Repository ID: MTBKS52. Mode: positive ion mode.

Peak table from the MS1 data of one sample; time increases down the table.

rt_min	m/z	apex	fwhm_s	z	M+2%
17.95	103.966	9.1e0	4	-	-
17.95	524.665	4.5e0	4	-	-
17.96	158.007	2.0e1	3	-	-
17.96	176.972	1.8e1	7	-	-
17.96	105.956	6.1e0	6	-	-
17.97	199.986	2.4e1	5	-	-
17.97	285.900	2.4e1	6	-	-
17.97	238.377	1.7e1	5	-	-
17.97	499.699	8.1e0	3	-	-
17.98	597.644	2.0e1	7	-	-
17.98	112.520	6.1e0	3	-	-
17.98	200.428	5.6e0	4	-	-
17.99	480.727	3.4e1	7	-	-
17.99	148.472	1.4e1	12	-	-
17.99	143.047	7.1e0	8	-	-
17.99	455.798	7.6e0	4	-	-
17.99	219.933	7.1e0	4	-	-
18.00	206.432	1.5e1	3	-	-
18.00	129.961	1.2e1	4	-	-
18.00	254.854	9.3e0	5	-	-
18.01	256.894	3.0e1	9	-	-
18.01	125.964	2.0e1	7	-	-
18.01	238.373	1.6e1	3	-	-
18.01	111.522	1.3e1	5	-	-
18.01	230.890	1.3e1	3	-	-
18.01	448.750	5.1e0	5	-	-
18.02	359.822	1.2e1	6	-	-
18.02	274.344	7.1e0	5	-	-
18.03	131.974	2.4e1	4	-	-
18.03	552.659	1.2e1	3	-	-
18.03	510.714	7.1e0	7	-	-
18.03	101.009	5.1e0	3	-	-
18.04	512.820	2.7e1	7	-	-
18.04	127.964	1.7e1	4	-	-
18.04	294.874	1.2e1	4	-	-
18.04	492.824	9.1e0	5	-	-
18.05	140.963	2.3e1	4	-	-
18.05	136.463	9.1e0	3	-	-
18.05	138.957	6.1e0	4	-	-
18.05	536.701	5.1e0	3	-	-
18.05	299.907	2.6e1	4	-	-
18.05	117.937	2.4e1	11	-	-
18.05	111.519	9.1e0	7	-	-
18.05	158.012	8.1e0	8	-	-
18.05	100.930	7.1e0	5	-	-
18.06	110.520	2.5e1	7	-	-
18.06	218.871	1.7e1	3	-	-
18.06	153.007	1.5e1	5	-	-
18.06	109.023	1.3e1	4	-	-
18.06	127.456	1.1e1	6	-	-
18.06	105.968	5.1e0	3	-	-
18.07	404.817	1.3e1	4	-	-
18.08	112.020	2.1e1	9	-	-
18.08	414.762	1.0e1	5	-	-
18.08	435.711	6.1e0	5	-	-
18.09	509.736	2.6e1	5	-	-
18.09	238.371	1.1e1	5	-	-
18.10	193.941	8.1e0	5	-	-
18.10	206.438	5.5e0	4	-	-
18.10	406.799	2.4e1	3	-	-
18.10	410.786	1.6e1	7	-	-
18.10	131.975	1.5e1	11	-	-
18.10	185.922	1.5e1	6	-	-
18.10	278.883	6.5e0	6	-	-
18.11	184.986	2.4e1	7	-	-
18.11	670.571	4.4e0	4	-	-
18.12	115.967	3.2e1	14	-	-
18.12	129.958	1.1e1	6	-	-
18.13	256.901	2.3e1	4	-	-
18.13	265.882	7.1e0	5	-	-
18.14	112.959	3.1e1	2	-	-
18.14	108.962	9.0e0	7	-	-
18.14	185.994	8.1e0	6	-	-
18.16	126.971	1.7e1	9	-	-
18.16	272.910	1.1e1	3	-	-
18.16	361.795	1.5e1	6	-	-
18.16	109.964	5.1e0	6	-	-
18.17	218.869	1.2e1	4	-	-
18.17	236.939	7.1e0	4	-	-
18.19	131.929	5.1e0	6	-	-
18.20	176.975	1.0e1	3	-	-
18.20	101.965	9.1e0	4	-	-
18.20	148.983	5.1e0	4	-	-
18.21	112.017	1.2e1	8	-	-
18.21	241.895	2.7e1	3	-	-
18.21	406.802	1.3e1	6	-	-
18.21	128.039	5.1e0	3	-	-
18.22	259.893	3.0e1	5	-	-
18.23	310.840	6.1e0	4	-	-
18.23	416.744	3.0e0	5	-	-
18.23	494.672	2.0e0	4	-	-
18.24	276.900	1.8e1	6	-	-
18.24	193.922	1.4e1	6	-	-
18.24	105.958	6.1e0	3	-	-
18.24	118.948	5.1e0	5	-	-
18.25	163.944	8.1e0	6	-	-
18.25	108.965	7.1e0	4	-	-
18.25	134.478	3.0e0	4	-	-
18.27	700.649	4.1e0	4	-	-
18.27	552.655	3.0e0	4	-	-
